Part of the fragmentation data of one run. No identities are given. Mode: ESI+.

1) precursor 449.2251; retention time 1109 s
67.054 (5), 103.052 (5), 109.099 (20), 131.049 (100), 132.053 (10), 149.059 (7), 193.085 (22), 205.089 (6), 217.086 (10), 231.102 (9), 283.166 (5), 301.180 (39), 302.185 (8), 449.231 (11)

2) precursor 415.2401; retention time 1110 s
67.053 (14), 69.069 (19), 97.065 (100), 109.101 (55), 115.074 (43), 175.073 (13), 193.085 (80), 194.089 (10), 205.083 (11), 217.084 (39), 231.102 (35), 283.165 (11), 301.181 (99), 302.180 (21)

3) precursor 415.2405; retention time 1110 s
67.054 (22), 97.065 (100), 109.100 (73), 115.074 (38), 193.085 (76), 217.087 (53), 218.090 (16), 219.102 (13), 227.104 (14), 231.104 (42), 245.117 (14), 301.179 (92), 302.180 (32), 415.245 (27)

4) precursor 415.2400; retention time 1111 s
67.053 (12), 97.064 (100), 109.101 (61), 115.075 (41), 193.085 (69), 205.083 (9), 217.084 (37), 218.090 (12), 231.102 (35), 232.104 (10), 245.116 (13), 301.178 (83), 302.182 (18), 415.245 (29)

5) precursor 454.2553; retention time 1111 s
69.068 (6), 105.071 (37), 133.063 (12), 151.075 (6), 163.027 (5), 175.068 (6), 193.085 (41), 194.089 (9), 219.100 (5), 302.178 (7), 303.195 (100), 304.200 (25), 452.241 (8), 452.325 (5)

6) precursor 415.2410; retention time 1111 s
67.054 (15), 69.069 (13), 97.065 (92), 109.102 (66), 115.074 (40), 191.071 (14), 193.085 (87), 205.086 (12), 217.085 (47), 218.091 (14), 231.104 (33), 283.171 (14), 301.179 (100), 302.187 (17)

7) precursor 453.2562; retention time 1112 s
95.084 (7), 105.070 (32), 109.100 (16), 131.052 (10), 133.064 (20), 193.086 (48), 194.083 (8), 218.094 (7), 231.102 (10), 301.182 (11), 302.183 (8), 303.195 (100), 304.196 (22), 451.249 (9)

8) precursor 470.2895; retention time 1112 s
105.072 (11), 133.066 (13), 193.083 (15), 199.143 (5), 252.208 (8), 303.194 (100), 304.199 (17), 305.202 (8), 453.266 (12), 454.260 (5)

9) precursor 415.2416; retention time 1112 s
67.054 (23), 97.065 (100), 98.066 (12), 109.102 (56), 115.076 (34), 193.086 (73), 194.089 (13), 217.089 (37), 218.091 (13), 231.103 (54), 245.115 (15), 301.179 (90), 302.188 (17), 415.246 (25)

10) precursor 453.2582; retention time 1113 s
105.069 (28), 109.100 (16), 133.064 (15), 175.076 (6), 191.066 (4), 193.085 (44), 194.089 (7), 255.171 (4), 301.181 (10), 302.185 (6), 303.194 (100), 304.197 (20), 305.197 (6), 451.246 (12)

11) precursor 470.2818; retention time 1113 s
105.067 (22), 106.073 (4), 131.047 (4), 133.065 (16), 151.071 (4), 193.087 (24), 258.105 (4), 303.196 (100), 304.204 (13), 305.206 (8), 356.890 (4), 433.208 (5), 453.263 (11)

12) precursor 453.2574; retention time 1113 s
105.070 (27), 109.102 (7), 133.064 (15), 179.070 (4), 193.086 (36), 194.088 (7), 217.087 (4), 218.088 (4), 301.178 (11), 303.195 (100), 304.200 (20), 305.200 (5), 451.247 (8), 453.260 (4)

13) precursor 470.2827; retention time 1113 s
105.072 (14), 106.074 (4), 133.064 (25), 193.086 (18), 193.152 (3), 303.195 (100), 304.203 (24), 453.266 (9), 454.283 (5)

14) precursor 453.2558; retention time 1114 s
105.070 (23), 106.074 (3), 109.102 (12), 133.064 (16), 193.084 (37), 194.090 (6), 217.085 (6), 285.186 (3), 301.177 (9), 302.180 (4), 303.195 (100), 304.199 (25), 451.254 (7)

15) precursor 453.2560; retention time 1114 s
67.053 (4), 105.070 (28), 109.104 (7), 133.065 (14), 175.079 (3), 193.086 (46), 194.088 (6), 217.087 (6), 231.102 (6), 301.180 (9), 302.176 (4), 303.195 (100), 304.199 (23), 451.255 (7)

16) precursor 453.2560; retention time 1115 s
105.070 (29), 109.101 (10), 133.065 (13), 179.068 (4), 193.084 (45), 194.091 (7), 205.089 (4), 285.181 (6), 301.178 (8), 302.180 (5), 303.194 (100), 304.202 (20), 305.200 (4), 451.245 (13)

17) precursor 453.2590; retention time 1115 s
105.071 (20), 109.102 (6), 133.063 (12), 151.073 (3), 179.074 (3), 193.086 (36), 194.086 (7), 267.172 (4), 301.178 (6), 302.184 (8), 303.194 (100), 304.203 (17), 305.209 (4), 451.247 (8)

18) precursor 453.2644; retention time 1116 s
105.069 (21), 109.100 (10), 133.064 (19), 175.077 (7), 193.085 (42), 194.092 (9), 217.091 (6), 231.103 (8), 285.180 (7), 301.172 (13), 302.194 (6), 303.196 (100), 304.195 (23), 451.259 (10)

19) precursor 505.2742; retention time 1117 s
69.068 (6), 97.065 (100), 98.068 (6), 203.067 (6), 221.080 (14), 303.195 (5), 313.178 (25), 314.178 (6), 319.179 (4), 331.189 (16), 373.200 (12), 374.209 (6), 391.200 (8), 427.255 (11)

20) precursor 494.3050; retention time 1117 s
102.890 (3), 109.098 (7), 193.088 (10), 203.106 (4), 231.116 (5), 245.134 (4), 301.183 (17), 302.191 (5), 313.185 (5), 319.197 (6), 417.265 (100), 418.269 (39), 419.268 (4), 441.238 (11)

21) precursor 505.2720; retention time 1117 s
69.068 (6), 97.065 (100), 98.068 (11), 115.072 (6), 221.080 (24), 222.083 (5), 257.118 (6), 313.180 (35), 314.188 (10), 331.212 (8), 373.197 (11), 391.210 (7), 427.251 (13), 428.255 (5)

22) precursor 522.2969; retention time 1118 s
97.066 (100), 104.108 (8), 115.073 (12), 184.073 (11), 207.058 (10), 221.082 (19), 313.183 (32), 314.189 (14), 331.185 (27), 373.201 (24), 374.210 (10), 391.214 (12), 427.241 (21), 487.271 (13)

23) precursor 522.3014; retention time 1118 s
97.065 (100), 115.076 (6), 203.064 (8), 221.082 (22), 247.091 (5), 313.179 (32), 314.183 (6), 331.189 (23), 373.200 (24), 374.205 (6), 391.213 (9), 427.247 (21), 428.257 (6), 487.268 (10)

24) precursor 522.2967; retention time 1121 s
97.065 (100), 131.047 (23), 203.068 (8), 221.081 (20), 313.180 (25), 314.180 (7), 331.193 (10), 373.201 (19), 374.200 (11), 391.216 (8), 427.249 (18), 428.253 (6), 445.260 (5), 487.276 (7)

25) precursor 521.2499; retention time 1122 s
97.064 (100), 98.068 (7), 131.048 (53), 203.070 (7), 221.082 (18), 257.116 (9), 313.177 (33), 331.190 (15), 373.198 (29), 391.213 (12), 427.249 (17), 445.264 (7), 487.271 (11), 488.276 (7)

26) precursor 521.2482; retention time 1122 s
97.065 (100), 104.106 (6), 131.048 (37), 203.065 (6), 221.082 (12), 257.113 (6), 313.178 (33), 314.184 (6), 329.161 (7), 331.192 (10), 373.197 (29), 391.214 (13), 427.240 (27), 487.278 (13)

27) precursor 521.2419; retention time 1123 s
69.069 (7), 97.065 (100), 131.050 (56), 203.080 (9), 221.078 (17), 257.124 (7), 313.181 (25), 331.191 (16), 373.197 (20), 391.211 (13), 427.242 (28), 427.300 (10), 428.249 (7), 487.267 (10)

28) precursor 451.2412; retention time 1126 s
103.054 (11), 109.103 (5), 131.050 (100), 132.054 (12), 149.059 (16), 193.086 (20), 194.092 (5), 205.088 (3), 231.101 (5), 301.181 (9), 302.179 (7), 303.195 (31), 304.203 (9), 451.243 (4)

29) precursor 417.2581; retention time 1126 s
67.053 (9), 97.064 (80), 98.068 (8), 109.102 (19), 115.076 (45), 193.083 (64), 194.088 (8), 231.103 (16), 301.177 (25), 302.186 (18), 303.195 (100), 304.203 (18), 319.191 (10), 417.262 (13)

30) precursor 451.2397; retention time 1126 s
103.054 (5), 109.100 (4), 131.049 (100), 132.055 (8), 149.059 (12), 193.085 (14), 194.090 (4), 301.179 (7), 302.179 (4), 303.195 (35), 304.196 (9)

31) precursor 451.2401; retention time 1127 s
103.054 (7), 131.049 (100), 132.052 (12), 149.060 (16), 193.086 (18), 194.092 (4), 217.087 (3), 218.092 (3), 301.178 (6), 303.194 (41), 304.195 (10)

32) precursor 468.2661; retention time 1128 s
103.051 (13), 105.036 (4), 107.058 (4), 131.049 (100), 132.054 (7), 133.061 (4), 149.058 (19), 159.109 (4), 161.053 (4), 193.084 (12), 229.112 (5), 303.198 (42), 304.197 (12), 304.293 (4)

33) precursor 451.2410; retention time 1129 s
103.055 (5), 131.049 (100), 132.051 (12), 149.059 (17), 193.086 (17), 301.181 (5), 302.184 (3), 303.196 (39), 304.199 (7)

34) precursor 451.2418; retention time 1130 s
103.054 (7), 109.101 (3), 131.049 (100), 132.052 (11), 149.060 (13), 193.087 (13), 217.087 (4), 301.180 (7), 302.190 (4), 303.195 (39), 304.199 (5)

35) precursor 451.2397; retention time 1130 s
103.056 (8), 109.102 (4), 131.050 (100), 132.052 (12), 149.059 (16), 193.086 (17), 218.094 (3), 301.178 (10), 303.195 (46), 304.200 (8)

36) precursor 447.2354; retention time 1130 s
103.052 (7), 109.103 (24), 131.050 (100), 149.061 (8), 185.092 (6), 193.087 (17), 217.091 (11), 219.088 (10), 231.100 (19), 301.176 (39), 302.184 (11), 327.156 (7), 429.226 (17), 430.237 (8)

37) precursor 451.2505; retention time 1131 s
103.055 (9), 109.103 (3), 131.049 (100), 132.054 (9), 149.059 (18), 193.086 (19), 231.110 (4), 301.181 (5), 302.180 (4), 303.195 (29), 304.197 (9)

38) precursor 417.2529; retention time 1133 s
71.085 (28), 97.063 (28), 99.081 (24), 109.101 (88), 115.075 (17), 117.091 (33), 193.085 (100), 205.083 (40), 217.086 (37), 231.101 (34), 301.178 (88), 302.181 (18), 303.201 (44), 319.185 (26)

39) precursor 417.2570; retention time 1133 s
67.054 (20), 71.085 (28), 97.065 (23), 99.081 (40), 109.101 (83), 193.086 (100), 205.085 (25), 217.087 (40), 231.101 (19), 245.114 (17), 283.169 (16), 301.180 (79), 303.192 (21), 417.263 (58)

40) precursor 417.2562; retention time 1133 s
71.085 (18), 99.079 (30), 109.101 (64), 117.091 (18), 193.086 (100), 217.087 (28), 218.089 (15), 219.102 (14), 231.102 (27), 301.179 (77), 302.183 (14), 303.190 (17), 319.187 (18), 417.261 (65)

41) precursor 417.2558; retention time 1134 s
67.054 (20), 71.085 (16), 99.080 (29), 109.100 (67), 117.089 (14), 191.068 (14), 193.085 (100), 194.091 (13), 205.087 (21), 217.087 (37), 231.104 (27), 245.117 (21), 301.179 (87), 302.181 (19)

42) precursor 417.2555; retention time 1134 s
67.053 (23), 71.085 (25), 99.080 (27), 109.101 (64), 175.074 (13), 193.087 (100), 194.088 (12), 205.080 (16), 217.085 (37), 231.101 (37), 283.167 (13), 301.180 (80), 302.184 (23), 319.193 (19)

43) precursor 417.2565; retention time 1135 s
67.053 (22), 71.085 (21), 81.069 (16), 99.080 (43), 109.101 (68), 117.090 (18), 193.085 (100), 205.087 (16), 217.086 (36), 231.100 (31), 283.165 (15), 301.178 (86), 302.182 (14), 319.195 (16)

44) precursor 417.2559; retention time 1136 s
67.054 (16), 71.086 (16), 99.080 (29), 109.101 (70), 193.086 (100), 194.092 (11), 205.085 (14), 217.086 (25), 231.101 (30), 245.115 (13), 301.181 (63), 302.180 (17), 319.188 (14), 417.262 (53)

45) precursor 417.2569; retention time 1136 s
67.053 (20), 71.085 (20), 81.069 (16), 99.080 (25), 109.101 (63), 191.069 (16), 193.085 (100), 194.089 (14), 205.087 (16), 217.087 (33), 231.103 (27), 301.179 (74), 302.179 (18), 417.262 (60)

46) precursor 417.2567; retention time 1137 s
67.054 (15), 71.084 (20), 81.070 (16), 99.081 (30), 109.100 (76), 191.072 (14), 193.085 (100), 194.087 (16), 217.087 (34), 231.103 (23), 301.179 (72), 302.182 (16), 319.189 (16), 417.262 (65)

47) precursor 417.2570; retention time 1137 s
67.054 (22), 81.069 (14), 99.080 (19), 109.101 (59), 117.090 (16), 193.085 (100), 194.089 (15), 205.087 (14), 217.084 (24), 231.101 (22), 301.179 (77), 302.179 (16), 319.187 (15), 417.263 (68)

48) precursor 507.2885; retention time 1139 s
71.085 (54), 99.080 (98), 203.073 (17), 207.066 (18), 221.083 (86), 222.082 (16), 257.117 (17), 313.182 (93), 314.181 (34), 331.189 (100), 332.192 (22), 373.193 (32), 391.209 (29), 429.266 (70)

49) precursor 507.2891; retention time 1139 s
71.086 (38), 99.081 (75), 203.070 (16), 207.065 (17), 221.082 (88), 313.180 (100), 314.185 (18), 331.191 (75), 332.193 (20), 373.200 (42), 374.204 (15), 391.205 (20), 429.261 (54), 430.266 (18)

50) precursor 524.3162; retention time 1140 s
71.085 (21), 99.080 (76), 221.081 (66), 313.181 (78), 314.178 (20), 331.188 (100), 332.191 (22), 373.201 (80), 374.207 (19), 391.211 (68), 392.208 (24), 429.264 (62), 430.266 (16), 489.284 (27)

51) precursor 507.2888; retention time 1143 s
71.085 (30), 81.069 (18), 99.080 (75), 203.069 (20), 207.064 (18), 221.080 (95), 313.180 (100), 314.180 (22), 331.191 (78), 332.193 (16), 373.197 (51), 391.210 (29), 429.263 (51), 430.265 (20)

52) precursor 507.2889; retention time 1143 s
71.086 (27), 81.070 (15), 99.081 (58), 203.069 (23), 207.066 (22), 221.081 (85), 313.178 (100), 314.182 (16), 331.191 (71), 332.193 (19), 373.200 (45), 374.207 (16), 391.209 (24), 429.264 (57)

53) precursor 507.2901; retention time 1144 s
71.086 (21), 99.080 (73), 203.073 (21), 207.067 (19), 221.081 (98), 257.118 (16), 313.179 (100), 314.188 (18), 331.192 (92), 332.193 (15), 373.199 (66), 391.214 (23), 429.265 (58), 430.267 (17)

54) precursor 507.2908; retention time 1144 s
71.085 (23), 81.071 (14), 99.080 (54), 203.075 (12), 221.081 (100), 257.118 (17), 313.178 (95), 314.181 (25), 331.192 (81), 332.193 (19), 373.200 (45), 374.207 (12), 391.208 (35), 429.261 (55)

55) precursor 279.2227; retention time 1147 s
67.055 (89), 69.070 (8), 79.055 (9), 81.069 (100), 93.073 (8), 95.087 (75), 105.071 (7), 107.086 (14), 109.103 (47), 110.104 (8), 119.084 (7), 121.100 (9), 123.119 (24), 137.129 (9)

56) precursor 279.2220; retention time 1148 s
67.056 (68), 69.067 (7), 79.052 (9), 81.070 (100), 82.073 (7), 95.086 (77), 96.091 (6), 107.085 (17), 109.101 (53), 121.099 (10), 123.115 (23), 125.133 (6), 135.121 (7), 147.114 (6)

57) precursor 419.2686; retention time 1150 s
71.084 (14), 81.068 (7), 99.082 (9), 109.100 (13), 117.093 (12), 179.070 (8), 193.087 (54), 194.099 (9), 218.093 (8), 231.105 (10), 301.182 (10), 303.193 (100), 304.200 (20), 417.257 (13)

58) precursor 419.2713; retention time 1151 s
71.085 (14), 99.080 (19), 109.102 (12), 117.090 (28), 175.073 (9), 175.100 (6), 193.085 (58), 194.089 (9), 217.084 (9), 285.182 (6), 301.181 (14), 303.196 (100), 304.198 (27), 417.269 (9)

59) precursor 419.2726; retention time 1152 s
71.084 (9), 99.081 (11), 109.101 (8), 117.091 (18), 175.076 (6), 193.087 (50), 194.089 (6), 219.101 (4), 285.179 (4), 301.178 (7), 302.182 (5), 303.195 (100), 304.198 (22), 417.272 (6)

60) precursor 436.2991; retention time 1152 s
99.082 (14), 117.091 (20), 119.082 (6), 193.086 (29), 259.235 (4), 303.195 (100), 304.195 (26), 305.195 (4), 319.240 (4), 419.287 (5), 420.324 (4)

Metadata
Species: Eremophila scaberula
Acquired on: micrOTOF-Q II
Phylogenetic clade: h14
Setting: southwestern temperate
Material: leaf extract
Project: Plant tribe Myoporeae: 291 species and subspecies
